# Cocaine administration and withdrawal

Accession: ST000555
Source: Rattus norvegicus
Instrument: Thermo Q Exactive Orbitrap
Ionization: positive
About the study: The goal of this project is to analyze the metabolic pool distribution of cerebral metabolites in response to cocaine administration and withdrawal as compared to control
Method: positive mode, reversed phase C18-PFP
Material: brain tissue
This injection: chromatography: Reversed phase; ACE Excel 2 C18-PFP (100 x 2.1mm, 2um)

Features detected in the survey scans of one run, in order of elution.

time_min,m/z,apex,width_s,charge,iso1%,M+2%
0.93,434.0,2.5e5,3,1,17,6
0.93,257.1,1.5e5,2,1,15,6
0.94,174.1,2.2e5,2,-,-,-
0.94,683.9,9.0e5,2,1,27,8
0.94,666.8,7.5e5,2,1,24,-
0.96,784.0,1.3e6,2,1,32,9
0.96,118.1,2.7e7,2,1,5,1
0.96,234.9,1.1e6,2,1,10,2
0.96,177.9,2.1e5,2,-,-,-
0.96,234.1,2.1e5,2,-,-,-
0.98,244.0,7.0e5,2,1,11,4
0.98,486.9,2.5e5,2,1,24,5
0.98,146.2,1.1e6,2,1,9,-
1.02,130.2,2.9e5,2,1,16,7
1.03,189.2,2.5e5,2,1,12,-
1.04,828.9,1.1e6,7,1,34,10
1.04,846.0,1.0e6,4,1,37,15
1.04,845.4,3.0e5,3,-,-,-
1.04,145.1,2.7e5,7,-,-,-
1.06,256.1,1.5e5,2,1,17,-
1.07,170.1,7.9e6,2,1,9,1
1.07,338.8,2.1e5,1,-,-,-
1.08,998.0,5.7e5,1,1,46,8
1.09,130.2,2.9e5,2,-,-,-
1.09,169.1,1.4e6,2,-,-,-
1.09,336.9,5.5e5,2,1,14,-
1.09,504.4,4.2e5,2,1,15,-
1.09,176.1,3.5e5,2,1,12,-
1.09,185.0,1.5e5,2,-,-,-
1.10,124.1,1.2e6,2,-,-,-
1.10,672.4,2.6e5,2,1,45,-
1.10,503.9,1.9e5,2,-,-,-
1.11,153.1,2.4e7,2,1,6,4
1.11,304.8,2.3e5,1,1,19,-
1.11,488.6,1.9e5,3,1,17,7
1.11,656.3,1.9e5,2,1,21,8
1.11,107.2,1.5e5,1,-,-,-
1.12,198.1,1.9e5,2,1,22,-
1.12,150.1,4.2e6,2,1,8,-
1.12,102.2,3.3e5,11,-,-,-
1.13,990.8,3.5e5,4,1,50,-
1.14,280.1,4.6e6,2,1,13,3
1.14,137.1,8.6e5,2,1,7,-
1.14,123.1,3.0e5,2,-,-,-
1.14,114.2,6.1e5,2,1,9,-
1.16,93.1,1.2e6,3,1,5,-
1.21,282.2,2.5e5,2,1,17,4
1.21,166.1,3.3e5,2,1,18,-
1.21,675.1,1.5e5,3,-,-,-
1.22,675.7,2.3e5,2,-,-,-
1.22,657.8,1.8e5,3,1,6,4
1.23,739.1,5.0e5,3,-,-,-
1.23,756.2,2.6e5,3,1,27,17
1.24,316.2,3.7e5,2,-,-,-
1.24,828.4,2.6e5,3,1,64,-
1.24,747.4,2.5e5,2,1,74,4
1.24,837.1,2.2e5,2,-,-,-
1.24,346.2,1.6e5,2,1,19,-
1.24,828.8,5.4e5,3,-,-,-
1.24,837.7,3.7e5,2,-,-,-
1.24,820.0,3.5e5,3,1,39,-
1.24,820.7,2.9e5,3,-,-,-
1.25,918.4,2.9e5,2,1,23,12
1.26,901.2,3.6e5,3,1,29,-
1.26,990.6,1.6e5,2,1,47,-
1.27,153.1,8.3e5,2,1,8,-
1.27,259.1,4.7e5,2,1,11,-
1.27,202.2,3.2e5,2,1,15,21
1.27,909.6,1.6e5,3,-,-,-
1.27,348.1,6.8e5,2,1,14,3
1.27,124.1,6.2e5,2,-,-,-
1.27,107.2,3.3e5,2,1,6,2
1.27,312.1,3.2e5,3,1,18,10
1.27,139.0,2.5e5,3,-,-,-
1.27,221.1,1.8e5,2,-,-,-
1.27,982.2,1.7e5,3,1,33,7
1.27,391.0,1.7e5,2,1,20,-
1.27,147.1,1.7e5,3,-,-,-
1.28,130.1,5.3e5,3,1,11,5
1.28,332.1,1.8e5,3,1,20,-
1.28,225.1,2.3e6,2,1,12,4
1.28,241.2,2.7e5,12,-,-,-
1.28,162.0,1.5e5,4,-,-,-
1.30,288.8,2.3e5,1,1,16,-
1.31,233.1,5.0e5,2,1,16,-
1.31,190.1,1.9e5,2,1,13,19
1.31,374.2,2.2e5,2,-,-,-
1.32,429.7,1.0e6,2,1,21,3
1.32,488.7,6.8e5,2,1,14,-
1.32,673.2,3.4e5,1,-,-,-
1.32,330.0,1.5e5,2,-,-,-
1.33,186.1,6.0e6,2,1,10,1
1.33,370.9,1.5e5,2,1,23,-
1.33,182.2,4.4e5,2,1,14,-
1.34,245.1,1.2e6,3,1,14,-
1.35,118.2,5.0e5,7,-,-,-
1.36,196.1,5.7e5,2,1,11,18
1.37,119.1,7.0e5,2,1,7,-
1.37,136.1,3.6e5,2,-,-,-
1.37,174.2,1.9e5,2,-,-,-
